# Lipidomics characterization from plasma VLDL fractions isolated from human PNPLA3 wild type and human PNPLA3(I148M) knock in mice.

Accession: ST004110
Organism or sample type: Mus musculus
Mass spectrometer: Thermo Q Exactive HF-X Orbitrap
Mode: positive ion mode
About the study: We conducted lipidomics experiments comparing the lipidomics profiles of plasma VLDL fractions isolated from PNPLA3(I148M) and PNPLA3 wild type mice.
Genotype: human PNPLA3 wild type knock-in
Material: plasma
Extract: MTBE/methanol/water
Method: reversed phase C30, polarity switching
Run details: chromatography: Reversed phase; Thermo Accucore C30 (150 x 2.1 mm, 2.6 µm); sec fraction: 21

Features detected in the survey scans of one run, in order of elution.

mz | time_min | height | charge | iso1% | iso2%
409.2547 | 13.26 | 1.7e5 | - | - | -
225.0655 | 13.26 | 1.4e5 | - | - | -
730.6654 | 13.28 | 3.4e5 | - | - | -
454.3131 | 13.28 | 2.3e5 | - | - | -
859.7603 | 13.28 | 1.9e5 | - | - | -
301.1621 | 13.28 | 1.7e5 | - | - | -
517.2570 | 13.29 | 2.2e5 | - | - | -
295.2130 | 13.29 | 1.5e5 | - | - | -
546.2857 | 13.29 | 1.0e5 | - | - | -
754.5547 | 13.31 | 4.7e5 | - | - | -
792.5894 | 13.31 | 4.2e5 | - | - | -
725.6888 | 13.31 | 3.0e5 | - | - | -
747.5672 | 13.31 | 2.5e5 | - | - | -
311.1826 | 13.31 | 2.3e5 | - | - | -
667.6628 | 13.31 | 2.0e5 | - | - | -
751.6355 | 13.31 | 1.9e5 | - | - | -
727.4655 | 13.31 | 1.8e5 | - | - | -
687.4446 | 13.31 | 1.5e5 | - | - | -
689.6440 | 13.31 | 1.5e5 | - | - | -
759.6723 | 13.32 | 3.9e5 | - | - | -
722.5902 | 13.32 | 3.4e5 | - | - | -
743.6771 | 13.32 | 3.4e5 | 1 | 73 | -
786.6834 | 13.32 | 2.9e5 | - | - | -
735.6383 | 13.32 | 2.8e5 | 1 | 58 | -
770.6902 | 13.32 | 2.5e5 | - | - | -
705.5908 | 13.32 | 2.4e5 | - | - | -
801.4958 | 13.32 | 1.7e5 | - | - | -
279.1815 | 13.32 | 1.5e5 | - | - | -
321.2643 | 13.32 | 1.4e5 | - | - | -
749.5289 | 13.33 | 3.1e5 | - | - | -
713.6556 | 13.33 | 2.7e5 | 1 | 68 | -
814.7161 | 13.33 | 2.6e5 | 1 | 54 | -
761.6743 | 13.33 | 1.5e5 | - | - | -
740.5777 | 13.33 | 1.4e5 | - | - | -
430.3643 | 13.33 | 1.3e5 | - | - | -
313.1619 | 13.35 | 1.6e5 | - | - | -
215.1756 | 13.35 | 1.1e5 | - | - | -
295.2241 | 13.37 | 1.4e5 | - | - | -
205.0749 | 13.37 | 1.1e5 | - | - | -
214.1802 | 13.38 | 1.3e5 | - | - | -
321.2036 | 13.38 | 1.2e5 | - | - | -
235.1917 | 13.38 | 1.1e5 | - | - | -
256.0871 | 13.38 | 1.1e5 | - | - | -
219.1241 | 13.38 | 1.1e5 | - | - | -
323.1455 | 13.39 | 1.6e5 | - | - | -
767.5791 | 13.39 | 1.6e5 | - | - | -
233.0787 | 13.41 | 3.0e5 | - | - | -
339.2140 | 13.41 | 1.5e5 | - | - | -
241.0697 | 13.42 | 1.2e5 | - | - | -
302.2337 | 13.42 | 1.2e5 | - | - | -
766.5755 | 13.44 | 4.3e5 | - | - | -
279.1573 | 13.44 | 1.1e5 | - | - | -
251.1254 | 13.44 | 1.1e5 | - | - | -
557.4458 | 13.45 | 1.3e5 | - | - | -
207.0854 | 13.47 | 1.5e5 | - | - | -
271.1766 | 13.47 | 1.2e5 | - | - | -
335.2191 | 13.47 | 1.1e5 | - | - | -
356.2853 | 13.47 | 1.1e5 | - | - | -
717.6145 | 13.48 | 1.4e5 | - | - | -
251.2230 | 13.48 | 1.4e5 | - | - | -
240.1706 | 13.48 | 1.2e5 | - | - | -
797.5898 | 13.50 | 3.5e5 | - | - | -
309.1306 | 13.51 | 1.4e5 | - | - | -
496.3850 | 13.51 | 1.1e5 | - | - | -
494.4766 | 13.51 | 1.1e5 | - | - | -
733.5489 | 13.53 | 3.5e5 | 1 | 46 | -
716.5525 | 13.53 | 1.5e5 | - | - | -
266.1386 | 13.53 | 1.2e5 | - | - | -
568.5671 | 13.53 | 1.1e5 | - | - | -
307.1880 | 13.53 | 1.1e5 | - | - | -
570.5472 | 13.54 | 1.6e5 | - | - | -
338.2175 | 13.54 | 1.1e5 | - | - | -
256.0869 | 13.54 | 1.1e5 | - | - | -
353.1931 | 13.54 | 1.1e5 | - | - | -
710.5609 | 13.56 | 3.1e5 | - | - | -
653.5699 | 13.56 | 2.4e5 | - | - | -
202.1438 | 13.56 | 1.7e5 | - | - | -
703.5403 | 13.56 | 1.6e5 | - | - | -
767.6296 | 13.56 | 1.3e5 | - | - | -
309.1672 | 13.56 | 1.2e5 | - | - | -
563.5341 | 13.59 | 1.3e5 | - | - | -
275.2775 | 13.60 | 1.3e5 | - | - | -
205.0749 | 13.60 | 1.1e5 | - | - | -
372.2805 | 13.60 | 1.1e5 | - | - | -
239.0802 | 13.60 | 1.1e5 | - | - | -
546.2858 | 13.60 | 1.1e5 | - | - | -
750.5445 | 13.62 | 1.5e5 | - | - | -
476.3066 | 13.62 | 1.2e5 | - | - | -
421.3521 | 13.62 | 1.1e5 | - | - | -
780.6356 | 13.65 | 3.2e5 | - | - | -
429.3188 | 13.65 | 1.2e5 | - | - | -
585.4774 | 13.66 | 1.3e5 | - | - | -
405.1256 | 13.66 | 1.3e5 | - | - | -
287.1829 | 13.67 | 1.1e5 | - | - | -
781.6384 | 13.69 | 1.4e5 | - | - | -
364.3056 | 13.69 | 1.0e5 | - | - | -
536.6133 | 13.73 | 3.9e5 | 1 | 50 | -
724.5288 | 13.73 | 1.8e5 | - | - | -
601.4723 | 13.73 | 1.5e5 | - | - | -
204.1239 | 13.73 | 1.1e5 | - | - | -
